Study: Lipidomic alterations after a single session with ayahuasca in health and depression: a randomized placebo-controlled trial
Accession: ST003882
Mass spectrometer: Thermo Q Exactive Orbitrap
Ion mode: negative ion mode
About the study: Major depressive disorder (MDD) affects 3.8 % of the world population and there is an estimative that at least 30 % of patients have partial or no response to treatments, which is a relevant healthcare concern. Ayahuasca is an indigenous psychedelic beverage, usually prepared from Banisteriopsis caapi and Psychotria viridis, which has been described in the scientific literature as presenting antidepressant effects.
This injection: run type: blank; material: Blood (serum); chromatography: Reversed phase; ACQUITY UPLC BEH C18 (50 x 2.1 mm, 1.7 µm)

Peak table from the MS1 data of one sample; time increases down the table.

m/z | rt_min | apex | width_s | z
358.892 | 0.87 | 6.1e4 | 10 | -
101.981 | 0.87 | 5.4e4 | 5 | -
276.943 | 0.88 | 3.2e5 | 39 | -
144.028 | 0.88 | 1.9e5 | 4 | -
145.087 | 0.88 | 8.2e4 | 83 | -
283.029 | 0.88 | 7.9e4 | 49 | -
123.056 | 0.88 | 7.8e4 | 42 | -
431.229 | 0.88 | 7.7e4 | 84 | -
184.098 | 0.88 | 6.9e4 | 21 | -
371.170 | 0.88 | 6.7e4 | 19 | -
255.124 | 0.88 | 6.1e4 | 11 | -
344.930 | 0.88 | 5.2e4 | 8 | -
125.900 | 0.90 | 1.6e5 | 4 | -
329.161 | 0.90 | 7.5e4 | 66 | -
362.982 | 0.90 | 6.1e4 | 21 | -
381.009 | 0.91 | 2.4e5 | 48 | -
197.963 | 0.91 | 2.0e5 | 13 | -
125.043 | 0.91 | 1.1e5 | 39 | -
463.012 | 0.91 | 9.0e4 | 13 | -
300.009 | 0.91 | 8.4e4 | 37 | -
231.943 | 0.91 | 5.6e4 | 13 | -
197.053 | 0.91 | 5.1e4 | 3 | -
141.061 | 0.92 | 2.4e5 | 22 | -
496.890 | 0.92 | 1.7e5 | 36 | -
440.949 | 0.92 | 1.2e5 | 13 | -
500.916 | 0.92 | 1.1e5 | 33 | -
227.053 | 0.92 | 6.8e4 | 4 | -
352.857 | 0.92 | 5.5e4 | 7 | -
165.055 | 0.92 | 5.1e4 | 7 | -
345.015 | 0.93 | 1.4e5 | 22 | -
358.945 | 0.95 | 2.5e5 | 36 | -
478.934 | 0.95 | 1.9e5 | 32 | -
125.900 | 0.95 | 1.1e5 | 14 | -
113.024 | 0.95 | 8.7e4 | 29 | -
172.106 | 0.95 | 6.8e4 | 144 | -
169.123 | 0.95 | 5.2e4 | 5 | -
215.033 | 0.96 | 1.9e5 | 4 | -
332.884 | 0.96 | 1.5e5 | 37 | -
316.924 | 0.96 | 1.4e5 | 42 | -
376.891 | 0.96 | 1.3e5 | 28 | -
300.912 | 0.96 | 1.0e5 | 89 | -
240.945 | 0.96 | 1.0e5 | 44 | -
176.984 | 0.96 | 8.7e4 | 27 | -
516.864 | 0.96 | 8.0e4 | 24 | -
578.893 | 0.96 | 7.2e4 | 4 | -
211.931 | 0.96 | 6.6e4 | 10 | -
198.976 | 0.96 | 5.9e4 | 19 | -
242.052 | 0.96 | 5.7e4 | 5 | -
418.913 | 0.97 | 2.8e5 | 35 | -
255.960 | 0.97 | 2.1e5 | 37 | 1
118.970 | 0.97 | 1.6e5 | 124 | -
265.148 | 0.97 | 1.5e5 | 8 | -
194.940 | 0.97 | 1.5e5 | 61 | -
396.876 | 0.97 | 1.4e5 | 27 | -
397.931 | 0.97 | 1.2e5 | 19 | -
654.808 | 0.97 | 1.0e5 | 28 | -
294.943 | 0.97 | 7.2e4 | 33 | -
276.969 | 0.97 | 5.9e4 | 22 | -
594.841 | 0.97 | 5.4e4 | 4 | -
336.910 | 0.98 | 3.3e5 | 42 | 1
387.202 | 0.98 | 6.3e4 | 41 | -
182.989 | 0.98 | 5.6e4 | 13 | -
470.828 | 0.98 | 5.4e4 | 29 | -
372.886 | 0.98 | 5.3e4 | 7 | -
144.028 | 1.00 | 2.1e5 | 10 | -
556.857 | 1.00 | 1.3e5 | 50 | -
534.820 | 1.00 | 1.1e5 | 61 | -
181.072 | 1.00 | 6.5e4 | 5 | -
474.854 | 1.01 | 2.1e5 | 46 | 1
256.958 | 1.01 | 1.5e5 | 53 | -
127.040 | 1.01 | 1.0e5 | 13 | -
213.056 | 1.01 | 6.5e4 | 7 | -
235.921 | 1.01 | 6.5e4 | 60 | -
394.902 | 1.01 | 6.0e4 | 14 | -
240.059 | 1.01 | 5.7e4 | 6 | -
672.764 | 1.01 | 5.5e4 | 7 | -
290.906 | 1.01 | 5.4e4 | 5 | -
230.916 | 1.01 | 5.4e4 | 17 | -
217.048 | 1.02 | 8.6e4 | 7 | -
249.150 | 1.02 | 6.2e4 | 37 | -
128.035 | 1.02 | 5.7e4 | 16 | -
141.026 | 1.03 | 9.7e4 | 53 | -
331.176 | 1.03 | 6.2e4 | 21 | -
290.884 | 1.03 | 6.2e4 | 15 | -
350.850 | 1.03 | 5.1e4 | 8 | -
246.940 | 1.04 | 1.2e5 | 4 | -
146.972 | 1.04 | 1.2e5 | 15 | -
327.946 | 1.04 | 1.1e5 | 4 | -
168.963 | 1.04 | 9.5e4 | 4 | -
300.928 | 1.04 | 7.7e4 | 4 | -
357.156 | 1.04 | 7.6e4 | 6 | -
283.155 | 1.04 | 6.3e4 | 7 | -
227.053 | 1.04 | 6.3e4 | 19 | -
232.061 | 1.04 | 5.6e4 | 16 | -
297.134 | 1.06 | 1.8e5 | 5 | -
299.150 | 1.06 | 7.4e4 | 148 | -
616.823 | 1.06 | 6.6e4 | 38 | -
141.028 | 1.06 | 6.4e4 | 24 | -
628.746 | 1.06 | 5.7e4 | 14 | -
140.972 | 1.07 | 2.2e5 | 19 | -
241.057 | 1.07 | 1.3e5 | 7 | -
474.908 | 1.07 | 8.9e4 | 43 | -
418.326 | 1.07 | 6.1e4 | 49 | -
334.938 | 1.07 | 5.8e4 | 16 | -
186.158 | 1.07 | 5.5e4 | 6 | -
184.098 | 1.07 | 5.3e4 | 7 | -
516.809 | 1.08 | 5.9e4 | 43 | -
122.025 | 1.08 | 5.7e4 | 5 | -
337.236 | 1.08 | 5.5e4 | 8 | -
343.176 | 1.08 | 5.3e4 | 4 | -
144.028 | 1.09 | 2.0e5 | 4 | -
146.961 | 1.09 | 1.1e5 | 45 | -
467.286 | 1.09 | 7.5e4 | 103 | -
283.192 | 1.09 | 5.4e4 | 7 | -
165.041 | 1.12 | 1.3e5 | 10 | -
237.950 | 1.12 | 1.1e5 | 14 | -
339.290 | 1.12 | 7.2e4 | 39 | -
136.017 | 1.12 | 6.6e4 | 9 | -
416.884 | 1.12 | 6.5e4 | 27 | -
139.023 | 1.13 | 7.1e4 | 66 | -
393.172 | 1.13 | 5.2e4 | 14 | -
399.039 | 1.13 | 5.2e4 | 9 | -
121.944 | 1.14 | 3.5e5 | 168 | -
357.975 | 1.14 | 7.0e4 | 45 | -
225.024 | 1.14 | 5.7e4 | 21 | -
419.913 | 1.14 | 5.5e4 | 5 | -
164.072 | 1.14 | 5.3e4 | 10 | -
146.972 | 1.15 | 1.2e5 | 28 | -
257.052 | 1.15 | 6.8e4 | 36 | -
172.966 | 1.17 | 8.8e4 | 12 | -
130.087 | 1.17 | 8.1e4 | 19 | -
456.843 | 1.17 | 7.1e4 | 37 | -
274.879 | 1.17 | 6.3e4 | 11 | -
360.879 | 1.17 | 5.4e4 | 7 | -
303.145 | 1.18 | 6.0e4 | 19 | -
144.028 | 1.19 | 1.9e5 | 5 | -
415.234 | 1.19 | 5.6e4 | 13 | -
231.087 | 1.19 | 5.3e4 | 9 | -
219.007 | 1.20 | 7.1e4 | 30 | -
406.936 | 1.20 | 6.1e4 | 28 | -
382.942 | 1.20 | 6.0e4 | 16 | -
183.005 | 1.22 | 7.6e4 | 139 | -
192.139 | 1.22 | 6.4e4 | 11 | -
253.144 | 1.22 | 6.1e4 | 33 | -
214.833 | 1.22 | 5.7e4 | 20 | -
226.145 | 1.22 | 5.1e4 | 21 | -
557.857 | 1.23 | 6.0e4 | 9 | -
357.192 | 1.24 | 6.6e4 | 35 | -
381.033 | 1.24 | 5.9e4 | 13 | -
329.959 | 1.24 | 5.8e4 | 8 | -
448.846 | 1.24 | 5.3e4 | 11 | -
125.900 | 1.25 | 1.0e5 | 19 | -
255.124 | 1.25 | 7.9e4 | 33 | -
284.991 | 1.25 | 7.7e4 | 74 | -
172.950 | 1.25 | 6.7e4 | 7 | -
452.072 | 1.25 | 5.4e4 | 4 | -
122.025 | 1.27 | 5.5e4 | 7 | -
257.176 | 1.27 | 5.3e4 | 7 | -
182.989 | 1.28 | 5.1e4 | 10 | -
243.197 | 1.29 | 5.5e4 | 7 | -
144.027 | 1.30 | 1.7e5 | 4 | -
225.113 | 1.30 | 6.9e4 | 16 | -
251.148 | 1.30 | 6.1e4 | 32 | -
280.236 | 1.30 | 5.8e4 | 20 | -
136.017 | 1.30 | 5.1e4 | 6 | -
396.147 | 1.32 | 5.3e4 | 11 | -
140.973 | 1.34 | 1.5e5 | 6 | -
240.059 | 1.34 | 6.6e4 | 13 | -
226.145 | 1.34 | 5.5e4 | 7 | -
178.124 | 1.34 | 5.2e4 | 4 | -
301.166 | 1.34 | 5.1e4 | 19 | -
285.135 | 1.35 | 5.4e4 | 24 | -
230.917 | 1.35 | 5.1e4 | 7 | -
223.028 | 1.37 | 2.0e5 | 4 | -
403.000 | 1.37 | 1.1e5 | 24 | -
230.028 | 1.37 | 9.8e4 | 36 | -
434.941 | 1.37 | 7.2e4 | 15 | -
494.908 | 1.37 | 7.2e4 | 7 | -
330.902 | 1.38 | 1.7e5 | 19 | -
352.938 | 1.38 | 1.2e5 | 21 | -
283.192 | 1.38 | 5.3e4 | 18 | -
238.994 | 1.39 | 1.8e5 | 19 | -
162.940 | 1.39 | 1.1e5 | 13 | -
125.900 | 1.39 | 1.1e5 | 8 | -
434.886 | 1.39 | 7.5e4 | 25 | -
141.000 | 1.39 | 6.4e4 | 7 | -
320.997 | 1.40 | 2.5e5 | 21 | -
314.982 | 1.40 | 1.2e5 | 29 | -
172.950 | 1.40 | 7.7e4 | 22 | -
374.920 | 1.40 | 7.3e4 | 25 | -
572.829 | 1.40 | 6.5e4 | 19 | -
146.918 | 1.40 | 6.5e4 | 50 | -
163.076 | 1.40 | 6.1e4 | 12 | -
144.028 | 1.41 | 1.9e5 | 12 | -
142.975 | 1.41 | 1.3e5 | 13 | -
408.879 | 1.41 | 9.3e4 | 10 | -
176.984 | 1.41 | 7.2e4 | 15 | -
215.165 | 1.41 | 5.3e4 | 28 | -
270.935 | 1.43 | 1.8e5 | 16 | -
430.861 | 1.43 | 1.4e5 | 13 | -
